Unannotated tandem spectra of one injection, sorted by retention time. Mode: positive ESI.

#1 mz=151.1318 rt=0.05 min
94.0785 [6]
99.9428 [9]
103.0525 [10]
104.0042 [9]
106.0663 [11]
110.0089 [6]
110.9775 [6]
115.0522 [7]
120.0797 [7]
123.0111 [9]
123.9666 [9]
128.0185 [9]
130.0102 [9]
131.9645 [10]
132.0043 [32]
133.9265 [10]
134.0968 [61]
134.9395 [10]
135.1042 [100]
135.9377 [6]
136.1077 [19]
137.1097 [10]
139.9816 [6]
151.1296 [52]

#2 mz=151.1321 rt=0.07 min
93.0332 [5]
93.0716 [3]
97.9866 [4]
104.0042 [5]
105.0664 [8]
106.0642 [4]
110.9754 [5]
115.9398 [5]
117.0702 [4]
120.0795 [8]
131.9302 [4]
132.0037 [13]
134.0577 [5]
134.0956 [47]
134.9417 [4]
135.0388 [4]
135.1039 [100]
136.1077 [16]
148.1129 [11]
151.1305 [29]

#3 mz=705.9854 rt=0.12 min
247.0196 [10]
333.0160 [15]
365.1451 [9]
449.9344 [9]
452.7334 [14]
463.8187 [15]
465.3114 [11]
489.7594 [8]
508.0687 [10]
514.3593 [7]
561.9937 [11]
574.9904 [8]
582.0029 [10]
602.0364 [13]
612.3823 [14]
616.4323 [13]
619.9603 [12]
622.0273 [14]
632.5706 [10]
638.9836 [10]
641.4214 [9]
644.0075 [100]
644.5648 [10]
645.0092 [34]
646.0093 [15]
658.9737 [9]
677.8771 [8]
705.9860 [44]

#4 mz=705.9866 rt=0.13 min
115.9804 [8]
220.9822 [8]
245.1277 [8]
331.9382 [7]
365.1450 [12]
376.9095 [9]
479.4160 [7]
515.9764 [6]
518.0140 [10]
519.9395 [6]
523.7311 [8]
523.9360 [9]
527.8564 [9]
539.9999 [7]
549.9667 [6]
571.8926 [8]
583.0451 [6]
602.0211 [35]
603.0189 [7]
607.8597 [8]
644.0081 [100]
645.0060 [30]
645.9970 [6]
647.0125 [6]
658.4986 [7]
659.0605 [9]
659.9600 [6]
670.8072 [8]

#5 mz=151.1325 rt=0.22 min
93.0696 [4]
106.0627 [4]
119.0721 [4]
120.0822 [10]
122.0944 [4]
134.0970 [32]
135.1039 [100]
136.1074 [6]
151.1315 [26]

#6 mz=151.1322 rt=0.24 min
105.0690 [4]
120.0791 [14]
122.0975 [3]
132.0048 [5]
134.0962 [37]
135.1031 [100]
136.1069 [16]
151.1305 [23]

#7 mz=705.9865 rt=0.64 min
250.9827 [11]
271.9965 [9]
311.9542 [9]
323.8372 [10]
443.9221 [11]
453.9324 [10]
477.8093 [11]
508.9122 [10]
512.0553 [10]
517.9977 [10]
523.9678 [12]
539.4370 [9]
540.0149 [11]
579.9639 [11]
582.0172 [24]
599.9367 [10]
602.0269 [29]
603.0067 [10]
604.4884 [10]
622.0629 [12]
629.8403 [9]
644.0086 [100]
644.1373 [10]
645.0071 [53]
646.0269 [30]
652.4758 [10]
665.5751 [10]
689.9984 [14]

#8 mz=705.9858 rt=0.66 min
257.1237 [6]
287.9489 [7]
331.9453 [6]
367.9416 [5]
376.8668 [7]
410.3452 [6]
412.1412 [6]
421.0695 [5]
442.9581 [6]
465.8093 [6]
478.0007 [5]
478.9149 [6]
521.0609 [6]
541.9960 [5]
568.8458 [5]
577.7518 [8]
582.0156 [9]
602.0237 [11]
602.9969 [6]
622.0331 [6]
641.9348 [8]
644.0098 [100]
645.0178 [16]
665.9705 [5]
677.7732 [8]
684.2026 [5]
686.9540 [5]
705.9758 [48]

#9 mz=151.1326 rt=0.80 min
104.0487 [4]
105.0674 [4]
106.0621 [3]
108.0758 [4]
111.0570 [3]
114.9539 [4]
117.0696 [4]
118.0665 [4]
120.0821 [7]
128.0163 [4]
132.0039 [10]
133.0846 [3]
134.0952 [38]
134.9416 [4]
135.1033 [100]
136.1047 [11]
149.1157 [4]
151.1311 [14]

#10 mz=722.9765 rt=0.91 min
191.9601 [5]
371.9608 [8]
422.9420 [7]
472.5255 [8]
476.9919 [5]
479.9346 [8]
493.9921 [9]
495.1915 [4]
503.0077 [6]
517.9763 [8]
561.9983 [5]
573.9742 [6]
597.5944 [10]
602.0639 [5]
603.0361 [10]
623.0312 [6]
644.0086 [100]
644.4787 [5]
644.7717 [6]
645.0109 [19]
645.9750 [6]
663.7845 [5]
664.3743 [6]
667.9494 [6]
681.9557 [5]
705.9722 [8]
706.7227 [6]
709.6567 [5]

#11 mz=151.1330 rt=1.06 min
93.8855 [8]
105.0683 [6]
106.0744 [8]
107.0770 [11]
120.0819 [12]
122.0945 [8]
128.0208 [9]
132.0048 [8]
132.0832 [7]
134.0965 [36]
134.9439 [8]
135.1027 [100]
136.1095 [17]
138.0877 [6]
151.1307 [33]

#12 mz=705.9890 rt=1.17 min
191.9546 [5]
206.8637 [4]
313.9893 [5]
370.9406 [6]
371.0288 [7]
400.4919 [6]
426.9049 [8]
438.0961 [8]
500.0573 [5]
532.9439 [5]
538.0328 [9]
540.0032 [5]
582.0062 [10]
587.9666 [4]
602.0230 [9]
603.0140 [5]
629.9153 [4]
635.3916 [5]
641.8441 [6]
644.0090 [100]
645.0109 [19]
645.3859 [4]
648.1570 [5]
657.9930 [6]
663.4924 [4]
685.9634 [5]
686.9693 [6]
705.9805 [23]

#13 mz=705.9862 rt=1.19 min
313.2174 [7]
354.0204 [5]
433.9944 [6]
455.9805 [7]
456.9776 [7]
465.0237 [5]
499.9726 [6]
512.5463 [7]
540.0103 [8]
545.8345 [6]
555.9379 [5]
567.8922 [6]
568.9692 [6]
582.0046 [12]
582.0602 [5]
602.0222 [11]
622.0246 [5]
622.2217 [6]
642.6157 [5]
644.0071 [100]
644.9916 [12]
645.0222 [21]
645.3045 [5]
645.5957 [5]
646.0002 [5]
646.0458 [5]
664.9900 [5]
705.9863 [27]

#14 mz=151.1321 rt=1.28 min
94.0683 [5]
103.0524 [5]
106.0703 [5]
107.0855 [5]
110.0089 [4]
110.9753 [5]
111.0101 [6]
115.0500 [5]
116.9299 [5]
118.0622 [4]
118.9635 [4]
120.0806 [18]
125.9888 [6]
126.0446 [4]
128.0161 [4]
128.9837 [5]
130.9467 [4]
130.9968 [4]
132.0027 [8]
133.0043 [4]
134.0207 [4]
134.0960 [36]
134.9763 [5]
135.1036 [100]
136.1068 [9]
136.9697 [3]
148.1105 [5]
151.1296 [28]

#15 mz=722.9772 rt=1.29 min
312.2356 [10]
380.8026 [5]
386.8459 [8]
424.9993 [11]
462.8035 [14]
469.9163 [11]
471.0127 [8]
477.0007 [10]
477.9966 [9]
509.9590 [9]
582.0206 [10]
582.6945 [5]
588.4495 [12]
602.0257 [11]
603.0118 [7]
622.0166 [14]
644.0031 [100]
645.0110 [40]
646.0261 [7]
646.6279 [6]
648.5676 [6]
659.9346 [9]
670.3229 [13]
682.9747 [9]
701.9641 [14]
705.9560 [11]
707.1780 [9]
722.9712 [17]

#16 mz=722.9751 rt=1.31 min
177.9136 [7]
207.0785 [15]
213.9186 [9]
218.8750 [5]
246.9196 [11]
288.8481 [9]
339.2884 [10]
355.9662 [6]
455.9787 [9]
469.8862 [5]
562.1496 [8]
573.9650 [8]
578.2737 [13]
582.0058 [11]
583.0502 [15]
602.0149 [21]
622.0308 [24]
644.0089 [100]
644.1810 [8]
645.0179 [50]
645.0602 [9]
646.1120 [8]
678.8932 [6]
701.9747 [14]
703.9482 [9]
706.0000 [5]
707.0035 [10]
722.9854 [13]

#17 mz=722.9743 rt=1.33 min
230.8863 [7]
269.9361 [10]
279.8578 [6]
295.0129 [6]
329.9399 [12]
372.0225 [12]
378.1780 [11]
393.9673 [7]
400.9423 [20]
449.9050 [6]
473.4217 [6]
504.1871 [9]
527.8109 [11]
555.7601 [13]
563.8591 [6]
564.1757 [15]
582.0223 [6]
597.0110 [7]
622.0300 [11]
629.6310 [10]
636.5915 [9]
644.0094 [100]
645.0220 [10]
646.0311 [8]
647.8939 [8]
681.4106 [14]
685.9326 [8]
705.9826 [9]

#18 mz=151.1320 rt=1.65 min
91.0570 [9]
104.0062 [7]
104.0468 [6]
106.0621 [5]
119.0743 [6]
120.0771 [14]
120.9602 [5]
121.0807 [6]
123.0088 [7]
124.0152 [6]
128.0253 [7]
132.0000 [12]
132.0793 [7]
134.0956 [35]
134.9370 [3]
135.1023 [100]
135.1660 [6]
136.1076 [15]
145.9261 [4]
148.1138 [5]
151.1286 [27]

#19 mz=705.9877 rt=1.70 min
152.9459 [8]
346.0670 [7]
360.9890 [6]
378.9485 [6]
380.9192 [7]
413.9495 [7]
414.7840 [6]
415.9765 [8]
446.2610 [5]
455.9915 [6]
458.2552 [8]
532.8293 [8]
538.0046 [5]
540.0292 [13]
582.0112 [16]
596.8895 [6]
602.0154 [10]
603.0053 [6]
607.0457 [7]
613.4023 [8]
619.5345 [7]
622.0222 [5]
635.4923 [9]
642.4295 [8]
644.0072 [100]
645.0123 [25]
685.0520 [6]
705.9791 [40]

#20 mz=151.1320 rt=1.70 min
88.0139 [5]
106.0724 [7]
107.0709 [4]
110.9690 [5]
115.0543 [5]
118.0644 [8]
119.9773 [4]
120.0810 [12]
121.0850 [5]
122.0989 [4]
130.9717 [6]
132.0045 [13]
133.0021 [6]
133.0847 [6]
133.9332 [4]
134.0973 [24]
135.0434 [6]
135.1040 [100]
135.8239 [4]
136.1092 [28]
137.1142 [4]
148.1114 [5]
151.1313 [30]

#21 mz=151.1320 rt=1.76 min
104.0041 [8]
105.0540 [6]
106.0047 [9]
107.0873 [9]
108.0782 [6]
118.9657 [6]
119.0699 [5]
120.0797 [17]
122.0168 [13]
127.9915 [8]
128.9796 [6]
132.0004 [16]
133.0020 [10]
133.9240 [7]
134.0530 [6]
134.0955 [37]
134.9601 [9]
135.1026 [100]
136.0513 [4]
136.1064 [29]
151.1306 [24]

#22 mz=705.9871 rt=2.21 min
415.9683 [10]
424.4537 [8]
442.9960 [8]
455.9701 [6]
487.9729 [7]
500.0044 [11]
518.0173 [8]
519.9033 [10]
532.9211 [8]
551.8352 [6]
582.0201 [15]
592.8896 [6]
600.9513 [9]
602.0159 [24]
603.9212 [9]
604.8361 [7]
609.5193 [8]
621.5967 [9]
641.8140 [8]
644.0114 [100]
644.0900 [7]
645.0001 [19]
659.9805 [8]
665.9554 [7]
673.5729 [7]
689.9987 [6]
692.0076 [7]
698.9091 [6]

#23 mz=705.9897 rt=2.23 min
200.9980 [6]
269.1353 [9]
362.8138 [7]
373.9596 [7]
433.9946 [8]
456.9694 [9]
459.0350 [9]
497.9857 [9]
529.9574 [6]
539.9967 [7]
546.9513 [6]
554.8079 [9]
564.0716 [9]
582.0244 [7]
602.0092 [7]
602.1472 [7]
602.3670 [7]
603.0248 [13]
613.2544 [7]
622.0167 [12]
637.2242 [9]
644.0100 [100]
644.1140 [9]
645.0080 [31]
646.0156 [7]
657.9831 [9]
669.9984 [9]
705.9850 [24]

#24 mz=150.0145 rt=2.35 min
105.0684 [4]
105.9597 [5]
107.0688 [4]
108.0844 [4]
110.0109 [3]
120.0806 [22]
120.1081 [3]
122.0154 [5]
126.0492 [4]
130.9626 [4]
132.0027 [10]
133.0870 [3]
134.0954 [27]
135.1035 [100]
136.1062 [16]
138.0877 [4]
150.0155 [3]

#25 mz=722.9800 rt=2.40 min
100.1099 [11]
342.0655 [12]
384.7977 [9]
388.0997 [9]
403.0013 [17]
412.2224 [7]
449.9473 [8]
471.8253 [8]
485.9047 [11]
531.0072 [7]
539.9552 [9]
540.0061 [7]
583.0214 [10]
602.0253 [11]
605.9088 [7]
622.0339 [7]
624.0107 [8]
625.9810 [11]
643.5398 [11]
644.0067 [100]
645.0220 [20]
646.0009 [15]
646.0464 [8]
663.5851 [12]
701.9538 [9]
702.9630 [17]
704.7881 [10]
722.9710 [10]

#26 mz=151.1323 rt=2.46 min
90.0192 [12]
95.0577 [8]
105.0686 [8]
118.0631 [10]
120.0803 [28]
121.0828 [10]
128.9570 [8]
128.9842 [12]
132.0042 [14]
132.0810 [9]
134.0965 [42]
135.1027 [100]
135.1498 [9]
136.1071 [12]
146.0334 [8]
149.0575 [8]
151.1304 [23]

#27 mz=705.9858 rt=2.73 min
132.9264 [6]
149.8970 [8]
282.9659 [12]
317.9694 [6]
402.2146 [8]
452.2679 [6]
453.0894 [7]
454.9934 [10]
455.9745 [7]
496.5480 [8]
503.4546 [7]
535.9763 [5]
553.9413 [6]
556.8707 [8]
572.7833 [6]
582.0051 [6]
602.0135 [6]
602.3184 [6]
622.0095 [5]
622.0608 [9]
623.0516 [9]
635.6128 [7]
644.0058 [100]
645.0247 [25]
645.1058 [6]
646.0211 [6]
694.5022 [7]
705.9784 [19]

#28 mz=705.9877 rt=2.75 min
398.0230 [7]
410.9424 [5]
414.9543 [5]
418.2445 [4]
423.1633 [6]
469.8129 [5]
480.8859 [5]
495.4089 [5]
502.0043 [5]
538.4255 [7]
576.5331 [7]
585.9419 [5]
589.9761 [5]
601.8397 [5]
601.9227 [6]
602.0212 [11]
602.4306 [6]
622.0205 [7]
637.9329 [6]
644.0070 [100]
645.0051 [11]
646.0199 [8]
661.7817 [5]
661.9199 [4]
669.9939 [5]
674.7410 [5]
687.9930 [6]
705.9877 [18]

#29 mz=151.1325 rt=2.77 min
105.0561 [5]
105.0704 [5]
108.9863 [7]
110.9732 [8]
118.0666 [4]
119.0721 [11]
120.0786 [13]
121.0872 [5]
122.0154 [6]
122.0967 [6]
128.0163 [4]
128.9910 [6]
130.0260 [5]
132.0021 [12]
133.0847 [4]
134.0965 [37]
134.9435 [3]
135.1039 [100]
136.1081 [16]
137.1072 [3]
148.1162 [5]
149.0186 [4]
151.1300 [26]

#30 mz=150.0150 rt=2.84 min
88.9781 [5]
105.0693 [7]
110.0047 [4]
118.0688 [5]
118.9636 [4]
119.0743 [6]
120.0801 [13]
122.0971 [4]
126.9669 [4]
128.9819 [4]
132.0039 [9]
133.0618 [6]
134.0965 [34]
134.9810 [3]
135.1038 [100]
136.1074 [13]
136.9348 [3]
138.0924 [3]
146.9945 [4]
148.1066 [4]
150.0112 [8]

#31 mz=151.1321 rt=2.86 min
92.0530 [6]
106.0028 [6]
106.0706 [6]
107.0709 [10]
108.0845 [6]
110.0110 [8]
112.9549 [5]
116.9320 [4]
119.0679 [5]
120.0794 [12]
121.0961 [8]
122.0924 [4]
125.9688 [8]
129.0249 [7]
132.0032 [10]
132.0628 [4]
134.0967 [35]
134.9764 [5]
135.1031 [100]
136.0258 [4]
136.1071 [5]
148.9750 [5]
149.0552 [5]
149.1136 [7]
151.1302 [34]

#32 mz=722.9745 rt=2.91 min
101.0000 [8]
310.9781 [12]
417.1180 [11]
428.7618 [10]
437.0266 [12]
451.9083 [12]
464.8782 [8]
478.3580 [15]
479.9873 [8]
496.9162 [9]
520.0261 [12]
531.0669 [11]
546.8445 [14]
554.9348 [8]
575.9408 [8]
582.0224 [10]
583.0215 [8]
601.2151 [15]
602.0382 [12]
622.0278 [14]
630.8652 [9]
637.9732 [10]
644.0074 [100]
645.0085 [35]
673.4545 [9]
697.9943 [9]
700.9524 [9]
722.9699 [12]

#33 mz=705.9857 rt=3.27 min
125.9867 [6]
149.0600 [9]
278.9333 [10]
289.9385 [6]
291.9923 [8]
371.9633 [5]
374.9382 [5]
454.4038 [8]
473.9765 [6]
483.9417 [10]
496.7213 [7]
582.0204 [8]
582.9930 [8]
602.0277 [5]
616.2007 [7]
622.0382 [13]
625.0506 [7]
637.8278 [6]
644.0067 [100]
645.0114 [15]
646.0074 [14]
647.0032 [7]
657.2642 [6]
669.8394 [11]
675.8431 [6]
686.8195 [5]
696.8280 [7]
705.9756 [32]

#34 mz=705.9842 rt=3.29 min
290.9219 [6]
330.8263 [6]
373.9944 [9]
409.4995 [8]
443.0466 [10]
447.1403 [6]
477.9795 [7]
486.8441 [9]
507.8896 [9]
511.8937 [8]
516.7999 [7]
540.0247 [6]
542.0152 [11]
554.9587 [6]
579.9454 [9]
582.0033 [10]
584.0263 [8]
599.9617 [8]
602.0273 [13]
611.8115 [10]
622.0288 [9]
623.0120 [7]
624.5081 [6]
644.0063 [100]
645.0123 [18]
646.0145 [14]
647.0333 [7]
705.9878 [15]

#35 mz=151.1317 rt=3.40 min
61.9434 [7]
92.9046 [7]
94.0650 [7]
104.0082 [7]
106.0642 [7]
107.0765 [7]
108.0741 [4]
110.0067 [6]
110.9754 [8]
116.9276 [7]
117.0546 [9]
119.0722 [6]
120.0787 [11]
121.0841 [7]
122.0594 [10]
122.0990 [14]
130.0215 [9]
132.0042 [8]
133.0067 [8]
134.0692 [5]
134.0955 [42]
135.1034 [100]
136.1056 [25]
151.1308 [25]

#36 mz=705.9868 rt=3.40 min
280.9343 [8]
300.9321 [8]
311.1958 [9]
313.2142 [8]
325.9288 [10]
333.9866 [10]
349.9282 [9]
435.9997 [11]
446.8247 [8]
514.9737 [7]
539.9924 [7]
582.0143 [7]
602.0200 [8]
602.0939 [11]
610.7389 [7]
617.9655 [7]
640.3935 [9]
641.0878 [8]
644.0058 [100]
645.0098 [27]
645.3942 [7]
646.0246 [25]
654.8986 [7]
659.9759 [8]
660.7789 [6]
697.6265 [8]
703.9644 [6]
705.9812 [9]

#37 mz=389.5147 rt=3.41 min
104.9093 [52]
138.9732 [48]
149.0197 [100]
179.9929 [66]
190.9305 [56]
204.9790 [53]
248.9754 [62]
249.0791 [43]
260.0620 [41]
292.9281 [47]
295.1874 [78]
298.9846 [47]
305.8997 [42]
312.0073 [54]
313.2072 [62]
329.1741 [49]
349.0027 [91]
355.9063 [61]
357.6990 [79]
360.0219 [63]
362.2760 [47]

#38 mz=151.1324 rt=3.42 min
93.0658 [5]
94.0630 [6]
107.0750 [5]
108.9448 [6]
111.0068 [6]
116.9297 [6]
117.0675 [8]
119.0700 [5]
120.0812 [10]
121.0872 [4]
122.0967 [3]
128.9842 [5]
132.0040 [6]
134.0961 [25]
135.0619 [4]
135.1032 [100]
135.9979 [4]
136.1074 [31]
137.1105 [5]
139.0600 [5]
149.1207 [3]
151.1320 [14]

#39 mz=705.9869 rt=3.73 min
107.9665 [7]
213.1626 [7]
248.9772 [9]
258.9784 [9]
307.9953 [5]
359.0144 [11]
430.0404 [6]
460.9904 [8]
467.9343 [5]
493.9396 [7]
537.8257 [10]
540.0156 [6]
543.8239 [6]
593.9713 [6]
602.0098 [8]
602.0532 [10]
602.8463 [4]
603.7848 [7]
622.0339 [6]
623.0172 [6]
627.9466 [10]
643.9138 [6]
644.0098 [100]
644.4391 [9]
645.0127 [13]
646.0012 [6]
664.9088 [5]
705.9788 [19]

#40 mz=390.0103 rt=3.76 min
124.0174 [83]
142.0162 [74]
149.0246 [86]
175.9230 [72]
209.0306 [58]
219.9481 [86]
225.9326 [58]
235.0235 [78]
240.2449 [55]
246.9791 [82]
254.9332 [63]
269.9722 [74]
271.9246 [83]
276.9789 [68]
326.1516 [100]
327.2307 [85]
329.0694 [62]
334.9074 [63]
339.0063 [90]
340.0000 [83]
347.1787 [59]
348.9891 [82]
351.0009 [97]
358.0044 [74]
360.0256 [97]
360.9135 [65]
369.9872 [96]
373.9752 [74]

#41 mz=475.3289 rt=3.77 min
107.9707 [7]
174.1116 [7]
206.9240 [8]
249.0540 [11]
283.9277 [6]
289.0749 [5]
303.9640 [6]
305.8997 [7]
309.3099 [6]
311.1186 [7]
314.1271 [7]
334.9111 [10]
355.9326 [7]
361.0573 [7]
386.0285 [9]
386.8697 [7]
387.9979 [7]
394.8133 [8]
394.9556 [10]
396.4640 [5]
404.9974 [7]
407.2835 [8]
407.8661 [8]
411.2977 [6]
421.4785 [8]
433.9907 [6]
436.7937 [5]
475.3236 [100]

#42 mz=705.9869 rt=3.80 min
257.9385 [6]
352.0125 [8]
395.9926 [12]
404.0529 [7]
445.3747 [7]
456.9825 [9]
465.0844 [13]
466.8586 [8]
471.3458 [8]
475.9803 [19]
479.0201 [8]
498.0084 [12]
511.9614 [9]
531.1405 [7]
575.4540 [6]
597.4637 [8]
602.0263 [8]
622.0214 [13]
644.0098 [100]
644.0956 [7]
645.0107 [21]
645.2073 [6]
646.0342 [7]
648.1679 [7]
657.9530 [8]
665.9920 [7]
687.5028 [7]
690.9988 [7]

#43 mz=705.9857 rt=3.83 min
296.0257 [10]
312.9467 [7]
322.9321 [9]
363.9674 [9]
365.1378 [7]
374.8571 [8]
439.9189 [8]
447.9530 [10]
456.9952 [9]
486.0278 [8]
486.6642 [8]
486.9583 [7]
510.9172 [7]
512.8984 [7]
537.4196 [10]
539.9971 [11]
557.7138 [9]
559.2424 [8]
578.9969 [7]
604.0244 [9]
622.0238 [9]
642.1575 [8]
644.0093 [100]
645.0164 [35]
649.9780 [8]
653.1835 [7]
660.8864 [7]
705.9788 [26]

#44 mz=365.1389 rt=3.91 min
125.0724 [13]
140.9769 [9]
191.0019 [13]
202.9468 [10]
205.8604 [14]
209.9178 [15]
242.9795 [12]
271.9301 [11]
274.0257 [16]
288.9260 [10]
299.0891 [22]
306.2653 [10]
311.0062 [10]
313.1931 [10]
314.9848 [11]
317.0864 [13]
318.2001 [14]
320.0168 [13]
320.6544 [16]
321.9493 [12]
330.0268 [14]
334.1176 [12]
341.2415 [12]
347.1342 [14]
357.9103 [13]
361.1404 [13]
363.2273 [15]
365.1340 [100]

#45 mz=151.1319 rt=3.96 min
80.9723 [3]
105.0358 [5]
105.0786 [6]
107.0709 [4]
110.0110 [3]
110.9733 [3]
114.9647 [4]
116.9341 [3]
120.0803 [13]
121.0827 [5]
122.0572 [4]
122.0924 [5]
132.0033 [4]
132.0790 [5]
133.0871 [5]
134.0962 [38]
134.9381 [4]
135.1036 [100]
136.1064 [15]
148.0001 [3]
151.1296 [21]

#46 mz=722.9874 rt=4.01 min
319.9492 [10]
327.9765 [14]
363.1933 [11]
406.8941 [12]
412.0973 [14]
413.2657 [12]
429.0629 [12]
431.8707 [12]
442.9713 [19]
518.4844 [12]
519.3730 [12]
558.9836 [12]
560.8578 [14]
583.0073 [13]
587.1376 [10]
595.5632 [12]
603.0159 [10]
622.0078 [10]
629.9261 [17]
633.3823 [12]
644.0142 [100]
645.0096 [19]
646.0109 [10]
652.3751 [11]
701.2847 [11]
703.9487 [15]
713.9478 [10]
719.9320 [15]

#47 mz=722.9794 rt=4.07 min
301.0910 [10]
313.2072 [19]
371.9536 [11]
397.4910 [13]
397.8998 [15]
430.9034 [14]
451.7984 [11]
451.8788 [10]
454.4122 [15]
512.0560 [13]
519.9945 [8]
540.8993 [10]
541.0566 [15]
582.0082 [11]
610.8571 [10]
622.0389 [14]
623.0145 [8]
640.4335 [14]
642.9142 [11]
644.0053 [100]
644.5502 [10]
645.0018 [20]
645.0859 [11]
646.0315 [12]
651.3080 [10]
669.8134 [13]
705.9724 [12]
722.9774 [19]

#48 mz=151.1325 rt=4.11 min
106.0663 [3]
110.9712 [3]
115.0543 [3]
118.0732 [3]
119.0737 [4]
120.0797 [7]
121.0845 [7]
122.0980 [5]
124.0729 [4]
131.0720 [3]
134.0970 [25]
134.9422 [4]
135.1034 [100]
136.1083 [6]
136.1280 [4]
136.9815 [3]
137.0886 [3]
137.1399 [3]
149.1207 [4]
151.1303 [24]

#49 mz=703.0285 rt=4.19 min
186.9774 [8]
267.9388 [9]
274.9588 [6]
312.9572 [7]
370.0144 [8]
378.9719 [8]
390.0586 [6]
417.0570 [11]
446.9088 [8]
455.8812 [10]
462.8294 [7]
477.0619 [7]
523.8954 [7]
559.1810 [10]
560.2781 [7]
564.4028 [8]
570.7751 [7]
581.9985 [7]
601.8936 [7]
602.0160 [8]
603.0269 [8]
612.7668 [11]
644.0088 [100]
645.0086 [29]
651.8463 [8]
653.9058 [8]
677.9553 [9]
681.7953 [6]

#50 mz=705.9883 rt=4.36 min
233.1115 [8]
244.1258 [5]
263.7240 [8]
296.9820 [5]
332.0221 [5]
396.9354 [6]
407.9226 [6]
432.4666 [8]
498.9505 [7]
506.1602 [6]
513.3765 [11]
562.0039 [6]
567.8599 [5]
574.1373 [5]
583.0172 [6]
602.0286 [12]
603.0263 [5]
615.8650 [8]
622.0250 [5]
636.5720 [6]
644.0101 [100]
644.1312 [6]
645.0157 [10]
646.0537 [8]
647.0106 [11]
649.0551 [7]
649.6992 [5]
664.1702 [6]

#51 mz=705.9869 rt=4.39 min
316.2437 [5]
348.8830 [8]
424.8726 [5]
440.0276 [6]
464.0550 [7]
468.8604 [8]
492.9672 [9]
494.9621 [8]
520.0038 [7]
551.5087 [8]
562.0369 [7]
572.3599 [7]
582.0094 [9]
602.0134 [15]
609.1516 [5]
612.0482 [9]
613.9255 [5]
617.9212 [8]
635.8491 [7]
637.9686 [7]
644.0070 [100]
644.2271 [6]
645.0061 [19]
646.0191 [9]
651.5266 [8]
661.9154 [6]
687.6178 [9]
705.9822 [19]

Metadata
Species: Actinomyces bovis
Mass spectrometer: maXis
Preparation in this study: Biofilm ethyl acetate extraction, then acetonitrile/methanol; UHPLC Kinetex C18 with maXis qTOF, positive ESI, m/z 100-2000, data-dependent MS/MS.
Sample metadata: material: biofilm extract
Dataset: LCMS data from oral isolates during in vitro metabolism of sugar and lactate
